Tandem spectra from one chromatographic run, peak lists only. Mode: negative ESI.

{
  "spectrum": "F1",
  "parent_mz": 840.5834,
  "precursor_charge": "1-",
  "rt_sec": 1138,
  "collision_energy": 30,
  "mz": [68.924,90.035,141.182,156.807,214.749,259.242,269.249,283.242,303.233,327.233,462.301,550.634,638.172],
  "I": [10,9,10,8,9,9,46,10,100,15,12,9,9]
}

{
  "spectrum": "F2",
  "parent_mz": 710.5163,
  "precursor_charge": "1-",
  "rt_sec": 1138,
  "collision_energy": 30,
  "mz": [259.243,303.233,406.275,424.282],
  "I": [10,100,7,15]
}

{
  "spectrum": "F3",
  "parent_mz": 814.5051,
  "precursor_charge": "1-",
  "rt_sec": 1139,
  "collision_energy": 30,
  "mz": [87.075,112.987,227.935,255.233,283.244,291.234,304.237,321.232,327.234,338.784,415.450,418.272,436.284,633.411],
  "I": [7,43,7,9,77,8,7,7,100,8,7,9,60,7]
}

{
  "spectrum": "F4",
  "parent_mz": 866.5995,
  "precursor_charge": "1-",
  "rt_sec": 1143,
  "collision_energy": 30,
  "mz": [168.044,259.243,295.265,303.233,304.236,520.340],
  "I": [7,8,66,100,3,3]
}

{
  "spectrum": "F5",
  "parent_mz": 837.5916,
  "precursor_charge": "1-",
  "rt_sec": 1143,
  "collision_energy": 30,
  "mz": [78.959,152.997,223.002,241.012,255.233,256.237,281.249,282.252,303.233,304.237,329.249,330.252,464.314,465.319],
  "I": [27,29,14,55,40,32,55,39,76,54,100,81,15,20]
}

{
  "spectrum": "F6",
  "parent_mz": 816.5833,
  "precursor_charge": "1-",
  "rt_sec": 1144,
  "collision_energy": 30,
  "mz": [168.044,253.217,267.233,269.249,279.233,281.249,282.253,295.264,307.264,329.248],
  "I": [6,35,100,17,23,98,7,12,8,6]
}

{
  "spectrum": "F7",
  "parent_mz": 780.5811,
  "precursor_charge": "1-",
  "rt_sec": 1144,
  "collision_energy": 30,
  "mz": [59.014,60.073,104.871,172.156,255.233,271.228,282.845,325.107,357.829,435.479,437.366,466.331],
  "I": [25,5,6,5,100,33,6,5,5,7,6,9]
}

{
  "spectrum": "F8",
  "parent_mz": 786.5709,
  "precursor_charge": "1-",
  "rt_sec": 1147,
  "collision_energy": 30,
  "mz": [78.959,152.997,253.218,277.217,281.249,417.241,435.252],
  "I": [17,32,93,41,100,16,8]
}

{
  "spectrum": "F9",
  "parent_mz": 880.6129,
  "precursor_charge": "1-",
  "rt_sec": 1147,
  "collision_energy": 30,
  "mz": [168.044,198.224,253.217,254.221,279.233,305.249,307.265,333.280,338.681,359.296,470.069],
  "I": [3,3,100,4,41,13,16,7,3,41,4]
}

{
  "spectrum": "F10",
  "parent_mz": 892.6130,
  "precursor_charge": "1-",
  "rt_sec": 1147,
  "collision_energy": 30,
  "mz": [119.079,148.068,168.044,209.211,224.070,256.822,295.264,329.249,487.130,542.929,640.097,706.798,715.916,885.103],
  "I": [4,4,4,4,6,4,63,100,4,4,4,4,4,4]
}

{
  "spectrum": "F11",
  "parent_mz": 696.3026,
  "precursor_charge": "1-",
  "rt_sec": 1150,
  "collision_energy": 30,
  "mz": [68.030,85.983,94.931,108.865,163.936,227.740,235.203,275.041,277.218,295.186,366.781,406.080,513.307,656.649],
  "I": [10,11,11,10,11,13,11,10,100,10,11,11,11,11]
}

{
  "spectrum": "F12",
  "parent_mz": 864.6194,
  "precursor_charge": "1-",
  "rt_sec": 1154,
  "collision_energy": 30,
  "mz": [281.249,282.252,285.259,329.249,330.252,474.336,492.346],
  "I": [4,3,8,100,4,5,12]
}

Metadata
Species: Homo sapiens
Instrument: Thermo Q Exactive Orbitrap
Preparation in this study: Cells scraped, lipids extracted with methanol/MTBE/water, upper phase dried; reversed-phase C18 LC on Thermo Q Exactive Orbitrap with positive/negative polarity switching.
Material: pancreatic cancer cells
Strain: MiaPaCa-2
Extract: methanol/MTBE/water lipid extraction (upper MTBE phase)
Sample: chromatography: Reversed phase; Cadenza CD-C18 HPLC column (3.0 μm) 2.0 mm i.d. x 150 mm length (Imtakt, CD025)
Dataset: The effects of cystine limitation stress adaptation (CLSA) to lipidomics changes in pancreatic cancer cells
